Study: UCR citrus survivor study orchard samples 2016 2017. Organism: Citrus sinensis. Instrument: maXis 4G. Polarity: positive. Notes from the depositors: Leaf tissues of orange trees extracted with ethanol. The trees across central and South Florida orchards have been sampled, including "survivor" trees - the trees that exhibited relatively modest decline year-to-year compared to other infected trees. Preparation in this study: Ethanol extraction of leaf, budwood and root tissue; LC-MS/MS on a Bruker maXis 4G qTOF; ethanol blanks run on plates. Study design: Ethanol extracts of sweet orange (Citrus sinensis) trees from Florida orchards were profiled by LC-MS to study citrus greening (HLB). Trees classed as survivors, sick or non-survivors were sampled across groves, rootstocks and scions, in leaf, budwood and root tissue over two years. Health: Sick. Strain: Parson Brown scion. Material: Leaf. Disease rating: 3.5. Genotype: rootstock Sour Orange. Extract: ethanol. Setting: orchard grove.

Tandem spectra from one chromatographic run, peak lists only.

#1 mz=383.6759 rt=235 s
big peaks (over 30%): 383.676. mid-size peaks (10 to 30%): 374.671. small peaks (up to 10%): 83.050,93.070,130.064,143.869,193.061,193.130,194.128,196.077,230.101,231.098,236.781,239.101,239.117,245.085,248.133,249.056,250.278,251.138,258.089,270.102,280.061,313.134,314.131,323.108,354.673,360.174,360.678,361.091,361.172,368.667,369.175,369.680,375.172,376.682.

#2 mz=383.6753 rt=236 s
big peaks (over 30%): 383.673. mid-size peaks (10 to 30%): 243.102,374.675,375.173. small peaks (up to 10%): 109.106,120.053,126.000,130.061,131.072,164.078,171.061,175.021,183.074,221.103,226.095,232.051,236.113,291.094,298.133,298.768,301.127,304.187,304.849,313.139,315.103,317.659,318.124,324.072,352.162,354.679,362.092,363.066,369.174,375.113,381.147,382.107.

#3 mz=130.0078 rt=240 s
big peaks (over 30%): 130.008. mid-size peaks (10 to 30%): 102.011,106.992,118.005,120.019. small peaks (up to 10%): 79.001.

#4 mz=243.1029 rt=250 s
big peaks (over 30%): 189.057,243.102. mid-size peaks (10 to 30%): 131.048,134.053,140.090,173.059,187.045,190.056,196.077,201.057,202.991,203.070,209.895,213.073,222.076,230.920. small peaks (up to 10%): 81.067,125.024,129.068,130.163,147.118,155.047,155.085,159.030,177.050,185.057,188.077,212.085,218.198,218.862,222.119,227.072,232.075,232.956.

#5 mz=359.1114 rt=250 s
big peaks (over 30%): 359.108. mid-size peaks (10 to 30%): 151.034,170.961,185.019,231.103,238.120,258.844,286.068,301.067,319.082,326.087,329.069,331.044,344.092,353.049. small peaks (up to 10%): 80.951,105.071,106.075,175.067,192.980,201.003,207.050,273.063,288.088,288.918,298.089,302.075,325.051,326.258,328.056,331.132,331.382,332.093,339.389,344.042,357.126.

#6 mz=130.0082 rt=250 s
big peaks (over 30%): 97.008,120.024,130.009. mid-size peaks (10 to 30%): 88.951,106.966,108.961,122.021.

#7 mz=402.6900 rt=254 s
big peaks (over 30%): 402.692. mid-size peaks (10 to 30%): 130.064. small peaks (up to 10%): 126.971,131.067,170.056,189.046,197.063,202.058,220.088,234.062,235.101,246.118,252.122,259.101,260.116,283.117,285.077,295.075,310.879,312.119,312.150,332.155,338.159,339.160,349.121,353.156,353.680,360.180,366.180,368.146,384.064,388.694,392.149,393.686,400.109,400.193.

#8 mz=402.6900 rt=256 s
big peaks (over 30%): 402.689. mid-size peaks (10 to 30%): 130.065. small peaks (up to 10%): 142.066,144.066,156.956,165.095,170.057,174.997,189.054,228.110,233.094,235.117,237.029,242.091,244.048,250.938,257.122,267.886,272.022,280.095,284.106,297.897,300.163,304.339,311.141,325.167,326.290,327.137,338.166,341.865,366.868,378.171,382.159,388.692,389.194,394.680.

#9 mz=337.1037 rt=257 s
big peaks (over 30%): 337.106. mid-size peaks (10 to 30%): 161.129,312.933. small peaks (up to 10%): 121.061,123.095,127.035,134.055,145.099,151.108,159.004,159.033,163.147,175.043,177.008,189.089,197.121,213.174,217.883,219.177,220.177,223.066,241.130,266.086,267.842,276.911,282.093,285.061,289.047,297.090,301.370,305.175,308.908,308.945,313.896,317.934,328.025.

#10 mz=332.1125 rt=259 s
big peaks (over 30%): 317.083,332.109. mid-size peaks (10 to 30%): 149.059,150.073,154.045,228.047,260.055,261.929,271.120,275.076,287.122,294.145,302.073,303.070,316.057,316.247. small peaks (up to 10%): 140.007,190.067,221.106,229.085,231.040,235.772,243.063,244.056,245.036,246.041,253.112,256.051,259.052,264.905,271.040,274.084,285.023,288.056,289.085,324.254.

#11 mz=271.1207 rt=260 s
big peaks (over 30%): 251.101,257.068. mid-size peaks (10 to 30%): 149.062,199.076,208.085,223.010,271.121. small peaks (up to 10%): 79.054,105.044,137.133,146.994,155.986,169.052,183.077,212.076,213.015,216.054,217.094,218.081,229.147,230.044,235.095,236.103,241.109,241.175,242.907,243.041,245.113,258.036,258.077,259.021.

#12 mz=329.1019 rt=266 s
big peaks (over 30%): 268.072,327.159,329.105. mid-size peaks (10 to 30%): 240.075,269.082,271.096,296.066. small peaks (up to 10%): 90.968,118.048,124.991,136.015,149.060,151.075,183.079,187.147,197.053,199.072,200.075,219.006,225.895,232.934,235.077,236.864,239.066,241.060,246.928,256.061,259.033,265.090,290.936,297.109,297.135,299.908,314.073,322.929,327.109.

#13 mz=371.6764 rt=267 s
big peaks (over 30%): 371.678. mid-size peaks (10 to 30%): 349.667. small peaks (up to 10%): 151.038,159.962,167.076,171.043,197.086,204.085,207.096,224.104,234.092,239.109,242.105,258.114,262.112,271.036,273.335,276.140,285.135,289.115,299.145,308.144,326.662,327.162,340.406,340.655,340.868,341.160,342.380,350.167,350.661,356.122,356.994,360.078,360.191,363.678.

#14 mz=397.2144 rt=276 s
big peaks (over 30%): 303.138. mid-size peaks (10 to 30%): 107.086,157.105,185.094,197.097,213.124,219.076,237.116,243.114,244.073,265.164,282.104,301.068,304.140,377.899,397.218. small peaks (up to 10%): 122.065,145.058,161.105,172.120,173.081,181.096,199.104,205.100,222.108,229.103,241.085,247.093,255.114,270.924,287.160,354.927,355.172,369.030,374.891,395.192.

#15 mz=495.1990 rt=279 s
big peaks (over 30%): 495.203. small peaks (up to 10%): 131.059,134.103,137.091,153.166,174.070,176.028,178.079,229.048,234.101,253.048,259.095,259.174,263.181,267.165,269.078,277.136,280.061,287.075,300.906,330.035,338.896,363.184,365.214,404.123,411.158,421.109,426.839,446.183,446.779,451.257,451.491,452.238,459.471,480.823,493.175.

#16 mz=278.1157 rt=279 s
big peaks (over 30%): 198.955,278.118. mid-size peaks (10 to 30%): 103.985,123.042,131.892,146.075,161.136,166.046,209.060,213.923,216.971,229.992,234.954,235.962,236.952,258.925. small peaks (up to 10%): 122.074,163.070,171.128,176.940,191.015,208.069,212.047,212.919,213.845,217.938,221.982,223.138,227.059,230.935,235.937,239.982,249.059,250.933,256.964,263.034.

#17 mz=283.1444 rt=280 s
big peaks (over 30%): 283.143. mid-size peaks (10 to 30%): 162.049,244.939. small peaks (up to 10%): 81.071,105.034,120.095,121.024,122.031,134.060,135.063,148.075,149.082,149.134,194.943,197.051,210.092,210.136,222.932,223.965,233.900,236.895,238.090,239.944,240.080,242.045,243.102,251.901,260.144,260.909,268.121,269.077,270.143,270.921,274.095,276.893,281.061.

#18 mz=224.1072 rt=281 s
big peaks (over 30%): 105.034,224.110. mid-size peaks (10 to 30%): 106.035,162.094,174.984,184.968,199.998. small peaks (up to 10%): 105.003,122.973,140.959,142.979,158.975,161.035,176.848,177.054,181.060,181.991,183.078,191.001,193.032,194.988,195.056,207.985,208.930,211.034,217.966.

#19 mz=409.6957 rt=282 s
big peaks (over 30%): 409.698. mid-size peaks (10 to 30%): 130.065. small peaks (up to 10%): 225.103,229.087,250.053,267.120,268.145,275.979,283.152,286.105,287.062,295.114,296.124,299.106,310.924,331.670,332.172,339.170,345.168,346.188,351.157,357.942,360.222,360.683,365.209,367.194,367.693,370.895,371.168,374.176,379.120,379.200,381.268,387.936,395.695,400.694.

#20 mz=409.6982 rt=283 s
big peaks (over 30%): 409.699. mid-size peaks (10 to 30%): 130.064. small peaks (up to 10%): 131.067,170.060,181.030,222.104,223.088,228.063,238.124,243.067,266.082,284.095,297.126,303.053,317.154,318.160,325.177,328.168,331.091,332.169,339.162,345.173,345.676,347.173,351.407,363.133,371.095,373.188,374.177,374.686,378.115,379.747,388.906,395.704,396.208,400.698.

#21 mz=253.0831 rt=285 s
big peaks (over 30%): 253.080. mid-size peaks (10 to 30%): 96.071,115.999,136.009,172.969,184.976,192.026,194.133,207.001,234.937,237.964,250.955. small peaks (up to 10%): 141.932,146.057,198.937,213.115,224.115,229.092,230.929,234.127,236.132,239.935.

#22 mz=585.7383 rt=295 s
big peaks (over 30%): 310.073,340.116,585.734. mid-size peaks (10 to 30%): 142.064,147.081,159.095,180.072,187.116,214.168,218.045,225.090,229.774,244.990,297.117,318.113,338.111,341.128,354.957,359.158,406.826,416.451,436.137,458.175,462.920,465.083,472.053,495.295,510.855,516.906,534.973,550.873,558.127,567.287,577.260,583.226,583.669.

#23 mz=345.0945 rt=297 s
big peaks (over 30%): 345.095. mid-size peaks (10 to 30%): 284.068,330.070,343.119. small peaks (up to 10%): 125.094,148.043,163.072,175.068,177.051,213.055,225.939,230.922,234.087,236.004,241.052,243.180,244.035,258.023,281.893,284.030,284.910,285.079,286.046,297.922,300.062,312.061,313.077,314.883,314.910,315.921,320.905,321.046,322.967,329.064,339.040,343.193.

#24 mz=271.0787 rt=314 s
big peaks (over 30%): 233.041,242.041,243.049,251.036,252.058,257.067. mid-size peaks (10 to 30%): 105.003,161.003,164.986,173.996,178.971,179.104,195.027,202.998,213.085,220.982,225.055,226.027,227.024,229.087,231.932,234.040,239.056,239.930,241.059,248.062,252.008,262.040,262.067.

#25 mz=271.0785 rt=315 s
big peaks (over 30%): 233.041,241.051,242.043,243.058,248.066,251.041,252.041,257.064. mid-size peaks (10 to 30%): 148.054,175.149,185.023,198.043,203.931,204.037,208.999,210.097,213.022,216.997,222.991,224.038,226.017,228.036,228.205,229.045,229.087,233.269,234.037,240.102,241.026,241.930,244.010,253.062,258.071,260.072,269.079.

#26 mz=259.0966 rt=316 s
big peaks (over 30%): 259.098. mid-size peaks (10 to 30%): 205.051,217.047,229.049. small peaks (up to 10%): 112.991,138.985,145.027,149.060,161.063,169.022,177.056,178.030,189.054,190.032,202.031,203.024,203.068,204.015,206.060,212.920,213.050,215.100,218.927,226.073,227.041,227.069,228.118,230.058,230.935,232.070,233.028,236.901,236.946,252.951,255.055,255.085.

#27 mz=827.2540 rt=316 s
big peaks (over 30%): 425.122. mid-size peaks (10 to 30%): 426.124. small peaks (up to 10%): 211.852,224.892,277.065,367.152,373.099,395.097,397.247,405.149,408.824,421.959,423.184,426.020,449.070,455.983,475.072,485.720,495.854,505.091,519.143,524.775,537.066,555.174,578.142,624.888,625.518,653.262,661.976,690.219,722.756,748.631,764.883,809.642,817.517,818.875.

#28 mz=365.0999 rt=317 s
big peaks (over 30%): 365.101. mid-size peaks (10 to 30%): 335.055. small peaks (up to 10%): 95.042,117.085,154.191,188.125,194.821,203.073,204.076,212.967,226.949,234.089,242.962,258.113,271.113,279.132,302.950,307.065,307.703,308.056,309.090,314.030,317.375,325.680,327.042,329.907,331.311,335.015,336.151,337.067,338.164,341.883,349.082,350.077,351.078,363.150.

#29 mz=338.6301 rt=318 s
big peaks (over 30%): 176.022,243.096,337.106. mid-size peaks (10 to 30%): 81.034,95.047,98.975,116.986,134.994,139.999,158.011,215.107,216.113,229.101,234.091,252.101,273.107,282.113,283.121,295.097,299.094. small peaks (up to 10%): 107.085,123.115,146.886,151.004,153.006,162.063,195.117,207.115,213.091,222.093,225.129,264.104,279.168,291.174,297.037,313.065.

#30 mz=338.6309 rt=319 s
big peaks (over 30%): 337.105. mid-size peaks (10 to 30%): 98.976,134.996,225.086,234.087,282.097,337.035. small peaks (up to 10%): 105.057,116.988,124.991,128.979,140.005,150.051,157.997,158.011,159.079,160.001,171.079,173.095,180.060,182.073,184.064,199.073,217.138,220.091,229.101,247.937,249.147,251.088,252.084,252.107,253.739,281.082,286.895,305.086,321.987.

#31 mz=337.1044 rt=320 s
big peaks (over 30%): 337.106. mid-size peaks (10 to 30%): 179.072,249.162,276.902. small peaks (up to 10%): 111.117,131.081,134.997,147.083,156.089,158.006,175.147,185.104,188.070,189.063,194.058,209.086,216.076,230.073,251.048,257.098,258.912,261.055,265.087,274.097,284.882,294.164,299.904,304.102,313.025,317.917,322.116,326.949,330.933,331.204,332.929,335.125.

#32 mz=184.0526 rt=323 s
big peaks (over 30%): 170.041,179.046,182.050. mid-size peaks (10 to 30%): 161.035. small peaks (up to 10%): 142.986,143.026,152.028,155.080,156.044,159.970,165.067,167.970,170.181,171.040,173.046,177.977.

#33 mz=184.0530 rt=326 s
big peaks (over 30%): 161.037,170.043,179.047. mid-size peaks (10 to 30%): 143.029,152.029,182.053,184.052. small peaks (up to 10%): 128.060,129.068,133.042,148.048,162.045,166.802,171.043,175.051,177.956.

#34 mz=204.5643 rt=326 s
big peaks (over 30%): 160.016,161.032,170.042,172.029,184.049,192.035,193.061. mid-size peaks (10 to 30%): 98.979,114.953,117.004,128.951,146.961,151.012,155.080,159.063,163.057,168.051,172.150,173.030,173.057,179.049,182.051,183.031,184.084,184.228,185.057,186.061,187.098,188.047,191.911,198.788,201.071. small peaks (up to 10%): 140.062,169.061,179.019,200.045.

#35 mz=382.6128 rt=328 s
big peaks (over 30%): 266.071,371.105,380.111. mid-size peaks (10 to 30%): 229.085,257.066,275.076,303.054,362.101. small peaks (up to 10%): 175.037,248.059,285.043,372.106.

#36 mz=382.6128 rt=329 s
big peaks (over 30%): 257.065,266.071,371.104. mid-size peaks (10 to 30%): 229.085,275.074,303.054,362.100,380.111. small peaks (up to 10%): 175.040,183.083,211.077,248.059,267.072,285.045,321.067,372.109,381.113.

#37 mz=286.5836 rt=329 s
big peaks (over 30%): 266.072,275.075. mid-size peaks (10 to 30%): 175.040,229.088,257.065. small peaks (up to 10%): 173.059,211.071,213.055,257.037,266.262,273.071,284.073,285.041.

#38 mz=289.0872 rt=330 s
big peaks (over 30%): 229.085,266.070,275.075. mid-size peaks (10 to 30%): 251.065,257.066. small peaks (up to 10%): 155.086,161.035,179.052,183.080,187.039,213.055,230.087,269.082,276.081,287.084.

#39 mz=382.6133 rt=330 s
big peaks (over 30%): 229.087,257.066,266.070,275.073,303.056,371.101,380.111. mid-size peaks (10 to 30%): 175.036,362.101,362.326,372.107,373.110. small peaks (up to 10%): 134.018,152.033,159.025,164.048,171.039,181.111,181.875,251.214,253.045,266.000,266.036,266.218,266.246,285.054,304.057,315.962,321.065,345.876,351.083,363.108,369.672,371.663,372.159,376.208.

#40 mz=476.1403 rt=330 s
big peaks (over 30%): 251.067. mid-size peaks (10 to 30%): 229.086,266.069,269.077,371.103. small peaks (up to 10%): 230.092,252.070,270.089,275.073,303.055,380.105.
